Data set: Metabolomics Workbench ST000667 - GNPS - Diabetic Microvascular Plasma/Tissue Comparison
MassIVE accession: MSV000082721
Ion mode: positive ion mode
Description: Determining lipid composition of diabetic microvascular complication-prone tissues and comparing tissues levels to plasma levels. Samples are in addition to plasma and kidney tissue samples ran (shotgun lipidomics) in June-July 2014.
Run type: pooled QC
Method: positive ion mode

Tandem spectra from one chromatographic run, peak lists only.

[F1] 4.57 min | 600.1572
73.0499 ... 4.4, 135.0628 ... 4.0, 147.0661 ... 5.2, 207.0319 ... 4.9, 223.0633 ... 20.1, 225.0435 ... 6.3, 262.9810 ... 5.4, 267.0006 ... 4.2, 281.0511 ... 6.9, 283.0312 ... 7.2, 326.9626 ... 7.6, 327.0333 ... 2.6, 343.0629 ... 7.3, 384.9515 ... 4.8, 400.9813 ... 100.0, 415.0350 ... 15.0, 418.9890 ... 10.1, 477.0519 ... 16.1, 489.0532 ... 84.3, 493.0831 ... 17.5, 505.0824 ... 45.7, 565.0796 ... 8.0, 565.1233 ... 4.4, 583.1253 ... 5.1, 583.1450 ... 4.2, 600.1588 ... 35.1

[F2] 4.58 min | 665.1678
73.0491 ... 3.0, 74.0481 ... 2.8, 119.0935 ... 2.3, 135.0647 ... 5.3, 147.0682 ... 2.6, 148.0667 ... 2.9, 327.0723 ... 4.4, 328.0803 ... 2.9, 344.0626 ... 3.0, 346.0621 ... 3.0, 387.9532 ... 3.2, 400.9765 ... 20.0, 401.9821 ... 16.5, 402.9830 ... 62.2, 403.9826 ... 60.6, 420.9904 ... 3.3, 479.0518 ... 7.9, 480.0409 ... 3.5, 480.0584 ... 3.5, 490.0576 ... 11.2, 491.0540 ... 43.6, 492.0522 ... 100.0, 542.0629 ... 11.8, 553.0773 ... 15.1, 554.0369 ... 3.8, 554.0621 ... 10.7, 557.0955 ... 8.8, 558.0941 ... 9.5, 630.1503 ... 6.7, 665.1747 ... 62.4

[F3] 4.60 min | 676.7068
303.3031 ... 6.3, 304.3069 ... 6.0, 321.3142 ... 13.4, 322.3179 ... 12.4, 338.3407 ... 100.0, 339.3444 ... 97.9

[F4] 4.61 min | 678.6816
303.3065 ... 3.0, 304.3088 ... 6.7, 305.3086 ... 4.3, 321.3131 ... 4.1, 322.3159 ... 10.2, 323.3208 ... 11.9, 324.3259 ... 3.6, 338.3399 ... 37.2, 339.3430 ... 99.6, 340.3474 ... 100.0, 341.0934 ... 17.4, 341.3512 ... 35.5, 678.6848 ... 79.2

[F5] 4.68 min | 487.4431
59.0635 ... 76.3, 69.0429 ... 6.0, 147.1182 ... 13.0, 367.2792 ... 55.0, 427.2543 ... 100.0, 487.4451 ... 98.9

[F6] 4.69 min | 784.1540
135.0621 ... 8.9, 197.0761 ... 2.1, 460.9484 ... 27.0, 522.9650 ... 19.5, 599.0314 ... 7.4, 611.0351 ... 100.0, 629.0438 ... 2.2, 673.0458 ... 8.8, 677.0798 ... 3.7, 689.0818 ... 8.3, 749.1097 ... 4.1, 784.1548 ... 41.0

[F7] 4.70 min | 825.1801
59.0631 ... 18.6, 184.0715 ... 4.5, 470.4146 ... 1.0, 547.4626 ... 6.2, 548.4739 ... 1.0, 551.4977 ... 2.9, 599.4921 ... 0.5, 630.9898 ... 2.8, 631.0164 ... 0.6, 763.0591 ... 1.2, 806.5546 ... 5.6, 806.5906 ... 2.5, 825.1752 ... 100.0

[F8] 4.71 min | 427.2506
164.9857 ... 9.7, 178.9983 ... 24.9, 180.9796 ... 13.6, 194.9925 ... 15.1, 196.9751 ... 4.5, 196.9846 ... 1.7, 197.0115 ... 3.3, 210.9856 ... 2.6, 247.0635 ... 6.5, 263.0680 ... 3.8, 427.2499 ... 100.0

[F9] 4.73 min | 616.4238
104.1048 ... 1.7, 104.1120 ... 0.9, 279.0959 ... 4.2, 341.0138 ... 4.6, 443.0517 ... 7.1, 491.0368 ... 3.7, 493.0749 ... 3.7, 505.0617 ... 9.4, 509.1056 ... 11.3, 557.3511 ... 42.7, 616.4271 ... 100.0

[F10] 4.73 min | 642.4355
215.1371 ... 2.2, 223.0523 ... 4.9, 239.2370 ... 2.5, 271.2014 ... 2.1, 271.2150 ... 2.1, 273.2152 ... 2.3, 279.1139 ... 7.6, 280.1160 ... 2.3, 335.1746 ... 5.4, 385.2887 ... 5.3, 397.0570 ... 4.8, 433.1592 ... 3.6, 453.1174 ... 13.0, 456.1324 ... 3.5, 457.1214 ... 2.3, 487.3312 ... 2.1, 505.3461 ... 5.4, 509.1824 ... 22.8, 512.1898 ... 15.5, 513.1979 ... 14.1, 565.2388 ... 10.8, 568.2604 ... 3.8, 569.2493 ... 7.8, 569.2711 ... 3.3, 621.3064 ... 20.0, 623.3091 ... 2.1, 624.3204 ... 9.5, 625.3198 ... 100.0, 625.4116 ... 9.8

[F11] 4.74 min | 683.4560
59.0627 ... 4.1, 223.0519 ... 2.4, 279.1078 ... 3.1, 335.1735 ... 2.0, 336.1828 ... 3.4, 337.1848 ... 2.9, 454.1177 ... 4.5, 455.1331 ... 2.4, 509.1834 ... 4.4, 510.1870 ... 13.1, 511.1879 ... 16.7, 566.2477 ... 7.7, 567.2513 ... 16.7, 571.9941 ... 4.5, 588.0239 ... 6.3, 590.0049 ... 3.2, 621.3013 ... 4.3, 622.3114 ... 21.4, 623.3129 ... 100.0, 650.0383 ... 16.8, 666.0775 ... 7.6, 683.4640 ... 28.3

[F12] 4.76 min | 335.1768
149.0219 ... 2.6, 213.1653 ... 3.1, 223.0483 ... 6.2, 243.1749 ... 9.8, 256.9646 ... 3.4, 279.1090 ... 10.5, 281.1273 ... 1.8, 335.1781 ... 100.0
